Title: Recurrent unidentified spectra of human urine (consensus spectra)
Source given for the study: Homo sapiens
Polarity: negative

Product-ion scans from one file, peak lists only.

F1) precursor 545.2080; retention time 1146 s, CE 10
peak_mz: 476.860 499.112 545.207
norm. int.: 1 1 100

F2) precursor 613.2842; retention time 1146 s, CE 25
peak_mz: 113.023 249.110 267.120 268.124 345.155
norm. int.: 4 15 100 9 7

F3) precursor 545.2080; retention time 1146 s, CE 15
peak_mz: 113.024 175.025 408.873 476.859 545.207
norm. int.: 1 2 2 1 100

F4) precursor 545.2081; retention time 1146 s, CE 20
peak_mz: 96.960 113.024 174.956 175.024 193.035 278.915 369.228 408.873 431.124 545.206
norm. int.: 1 3 1 3 2 1 1 4 1 100

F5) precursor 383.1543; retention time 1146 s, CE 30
peak_mz: 96.960 383.154
norm. int.: 47 100

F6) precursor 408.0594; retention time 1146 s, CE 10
peak_mz: 253.989 408.058
norm. int.: 94 100

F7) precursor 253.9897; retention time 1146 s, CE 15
peak_mz: 174.032 253.989
norm. int.: 100 32

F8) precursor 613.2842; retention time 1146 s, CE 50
peak_mz: 85.028 221.115 231.099 249.110 250.113 267.120
norm. int.: 4 6 19 100 8 7

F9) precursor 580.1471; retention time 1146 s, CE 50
peak_mz: 79.956 80.964 132.044 212.001 213.005 272.128
norm. int.: 19 8 39 100 6 6

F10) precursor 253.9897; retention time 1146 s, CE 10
peak_mz: 174.032 253.989
norm. int.: 63 100

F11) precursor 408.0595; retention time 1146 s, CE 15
peak_mz: 253.989 408.058
norm. int.: 100 22

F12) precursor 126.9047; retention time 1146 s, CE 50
peak_mz: 126.905
norm. int.: 100

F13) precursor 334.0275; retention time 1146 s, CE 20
peak_mz: 149.917 191.928 234.011 249.110 262.006 267.121 277.016 291.069 298.050 299.058 317.025 334.027
norm. int.: 2 1 1 3 9 18 3 2 1 8 2 100

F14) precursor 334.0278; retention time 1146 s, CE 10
peak_mz: 267.121 299.059 334.028
norm. int.: 9 1 100

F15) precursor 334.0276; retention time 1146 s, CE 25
peak_mz: 107.906 133.922 149.917 163.932 191.928 221.938 233.026 234.011 249.110 262.006 263.009 267.121 275.013 277.017 287.079 290.972 291.069 297.043 298.050 299.058 317.024 334.027
norm. int.: 4 8 8 3 5 2 2 5 17 30 2 27 4 3 2 3 3 2 4 17 3 100

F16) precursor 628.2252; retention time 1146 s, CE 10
peak_mz: 452.192 453.195 628.224
norm. int.: 52 8 100

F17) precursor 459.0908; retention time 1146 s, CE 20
peak_mz: 113.023 175.024 353.064 385.090 391.103 413.085 414.088
norm. int.: 14 11 5 7 5 100 15

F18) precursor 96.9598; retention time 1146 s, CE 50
peak_mz: 78.959 79.957 96.960
norm. int.: 11 100 43

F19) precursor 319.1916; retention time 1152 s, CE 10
peak_mz: 319.048 319.158 319.191
norm. int.: 2 1 100

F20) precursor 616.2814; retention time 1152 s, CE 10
peak_mz: 616.280
norm. int.: 100

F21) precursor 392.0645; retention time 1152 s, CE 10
peak_mz: 79.957 237.994 392.064
norm. int.: 5 100 60

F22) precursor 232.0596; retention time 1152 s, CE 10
peak_mz: 157.931 164.927 175.942 185.950 187.942 232.059
norm. int.: 1 3 1 1 6 100

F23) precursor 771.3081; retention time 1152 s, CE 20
peak_mz: 113.023 345.154 425.144 426.148 447.126
norm. int.: 5 22 100 14 42

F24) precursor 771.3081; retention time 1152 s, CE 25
peak_mz: 113.023 175.023 249.112 345.154 425.144 426.147 447.126
norm. int.: 15 7 5 31 100 13 46

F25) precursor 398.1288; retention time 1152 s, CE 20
peak_mz: 113.024 318.171 398.128
norm. int.: 1 4 100

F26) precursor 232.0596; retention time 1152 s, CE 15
peak_mz: 79.957 80.965 96.960 141.936 157.931 164.927 175.942 185.949 186.934 187.942 232.059
norm. int.: 2 1 1 1 1 3 1 1 1 4 100

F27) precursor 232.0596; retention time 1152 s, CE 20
peak_mz: 79.957 80.965 96.960 129.936 136.932 157.931 164.927 175.942 185.949 186.934 187.942 232.059
norm. int.: 7 4 7 1 1 2 4 2 1 1 2 100

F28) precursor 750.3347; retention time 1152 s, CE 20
peak_mz: 113.023 175.023 425.144 426.147 439.160 465.175 524.249
norm. int.: 9 6 100 12 23 8 8

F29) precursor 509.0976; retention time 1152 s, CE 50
peak_mz: 71.013 74.023 75.007 85.028 113.023 116.927 135.044 136.051 168.980 211.028 237.043 239.023 253.050 265.039 266.042 305.070 307.086 331.086 332.089 347.080 359.081 361.060
norm. int.: 8 5 5 12 12 7 70 4 5 8 5 6 15 65 5 36 12 100 14 8 14 12

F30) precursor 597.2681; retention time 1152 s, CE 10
peak_mz: 537.233 551.181 597.266
norm. int.: 1 1 100

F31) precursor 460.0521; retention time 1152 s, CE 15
peak_mz: 79.957 113.024 147.945 175.025 237.994 305.982 392.064
norm. int.: 10 6 6 5 100 8 51

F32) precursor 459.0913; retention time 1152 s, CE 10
peak_mz: 413.085 414.089 459.091
norm. int.: 100 15 15

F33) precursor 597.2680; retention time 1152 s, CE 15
peak_mz: 113.024 175.024 537.235 551.182 597.266
norm. int.: 1 1 8 4 100

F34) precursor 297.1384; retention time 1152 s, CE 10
peak_mz: 297.138 297.170
norm. int.: 100 4

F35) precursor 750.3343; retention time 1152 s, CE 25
peak_mz: 113.023 175.023 249.111 425.144 426.147 439.160 465.176
norm. int.: 26 10 5 100 14 20 7

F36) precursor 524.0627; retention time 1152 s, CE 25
peak_mz: 96.959 99.007 113.023 116.927 175.024 184.953 212.948 227.935 229.951 256.939 304.039 347.058 349.038 362.046 391.048 404.055 425.144 439.160 465.176 479.064 480.070 524.062
norm. int.: 11 6 27 37 9 6 12 10 19 7 12 6 19 8 6 7 8 14 6 39 13 100

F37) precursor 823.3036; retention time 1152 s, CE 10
peak_mz: 175.024 397.150 398.153 425.145 426.148 447.126
norm. int.: 11 100 14 35 5 5

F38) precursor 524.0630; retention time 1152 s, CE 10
peak_mz: 96.959 175.024 425.145 439.161 477.063 477.995 478.058 479.064 524.062
norm. int.: 4 1 2 2 1 1 3 9 100

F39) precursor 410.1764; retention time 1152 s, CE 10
peak_mz: 113.024 175.025 323.144 410.176
norm. int.: 1 1 16 100

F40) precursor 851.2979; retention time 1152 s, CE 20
peak_mz: 113.022 425.144 426.147
norm. int.: 4 100 14

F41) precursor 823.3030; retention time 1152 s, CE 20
peak_mz: 113.023 175.023 397.149 398.152 403.112 425.144 426.148 447.125 455.108
norm. int.: 48 61 100 13 5 89 12 11 7

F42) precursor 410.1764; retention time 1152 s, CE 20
peak_mz: 323.144 410.176
norm. int.: 100 19

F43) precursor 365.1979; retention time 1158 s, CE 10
peak_mz: 296.883 305.071 365.197
norm. int.: 1 1 100

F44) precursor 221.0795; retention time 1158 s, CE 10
peak_mz: 195.100 221.079
norm. int.: 1 100

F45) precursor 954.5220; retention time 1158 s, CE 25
peak_mz: 173.104 297.193 399.236 400.240 411.236 429.247 430.250 441.247 459.258 460.261
norm. int.: 25 5 63 7 19 100 12 12 38 5

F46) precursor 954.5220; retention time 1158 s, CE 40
peak_mz: 96.009 113.035 130.062 131.083 169.073 173.104 187.084 193.135 228.172 230.126 254.151 285.193 297.194 380.194 381.226 396.273 399.236 400.240 411.237 429.247 440.263 552.327
norm. int.: 8 5 8 25 6 26 33 11 10 5 7 16 21 8 6 5 100 14 13 9 7 7

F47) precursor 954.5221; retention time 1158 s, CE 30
peak_mz: 131.083 173.104 187.084 297.193 380.194 399.236 400.239 411.237 429.247 430.250 441.246 459.258
norm. int.: 7 24 5 11 5 100 14 23 63 10 8 10

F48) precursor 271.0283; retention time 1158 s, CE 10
peak_mz: 191.071 271.028
norm. int.: 1 100

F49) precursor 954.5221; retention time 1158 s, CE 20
peak_mz: 173.104 399.236 411.237 429.247 430.250 441.247 459.258 460.260
norm. int.: 22 28 7 100 14 11 85 12

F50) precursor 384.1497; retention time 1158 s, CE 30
peak_mz: 85.029 113.024 124.007 220.065 384.149
norm. int.: 1 2 1 12 100

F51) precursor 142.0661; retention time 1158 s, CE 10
peak_mz: 142.066
norm. int.: 100

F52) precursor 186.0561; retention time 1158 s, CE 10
peak_mz: 142.066 186.056
norm. int.: 29 100

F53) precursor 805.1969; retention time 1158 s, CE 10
peak_mz: 391.103 413.085 414.088 431.095 589.117 629.164 630.167 805.195
norm. int.: 3 27 3 2 6 9 2 100

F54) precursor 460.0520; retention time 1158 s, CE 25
peak_mz: 79.957 113.024 147.945 237.994 283.192 392.064
norm. int.: 62 13 5 100 4 5

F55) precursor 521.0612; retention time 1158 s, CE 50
peak_mz: 59.012 71.012 72.992 75.007 85.028 99.007 113.023 116.927 118.965 142.965 156.981 168.981 170.960 171.080 174.955 196.975 258.976 269.048 271.028 299.022 313.039 323.059
norm. int.: 7 12 19 7 17 6 13 6 31 100 18 25 22 9 24 12 10 11 49 9 19 8

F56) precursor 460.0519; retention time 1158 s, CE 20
peak_mz: 79.957 113.024 147.945 175.025 237.994 392.064
norm. int.: 22 9 5 4 100 14

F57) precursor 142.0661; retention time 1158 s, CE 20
peak_mz: 142.066
norm. int.: 100

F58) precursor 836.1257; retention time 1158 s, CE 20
peak_mz: 113.022 175.023 193.033 245.945 287.956 300.963 320.953 399.104 403.967 404.970 443.094 443.124 444.014 444.099 445.020 504.034 505.039 517.042 519.022 620.046 621.049 836.124
norm. int.: 6 5 6 9 19 6 7 9 100 12 15 4 8 5 13 19 4 5 12 78 17 28

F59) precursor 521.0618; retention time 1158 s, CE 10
peak_mz: 475.056 476.059
norm. int.: 100 16

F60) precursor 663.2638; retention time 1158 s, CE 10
peak_mz: 175.024 265.105 397.150 398.153 663.263
norm. int.: 8 16 100 14 9

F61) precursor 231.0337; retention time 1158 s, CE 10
peak_mz: 79.957 151.076 184.951 187.942 231.033
norm. int.: 1 2 4 1 100

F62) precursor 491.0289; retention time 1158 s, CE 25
peak_mz: 100.932 113.023 116.927 126.948 142.943 154.943 158.938 184.953 193.034 194.938 198.933 212.949 215.070 230.959 256.939 274.949 275.952 288.008 444.014 445.021 446.026 491.025
norm. int.: 11 11 32 5 10 27 6 10 8 6 5 9 5 53 16 100 14 5 9 29 8 13

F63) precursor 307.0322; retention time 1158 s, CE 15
peak_mz: 102.956 174.956 260.932 278.943 289.021 292.008 307.032
norm. int.: 1 1 2 2 2 6 100
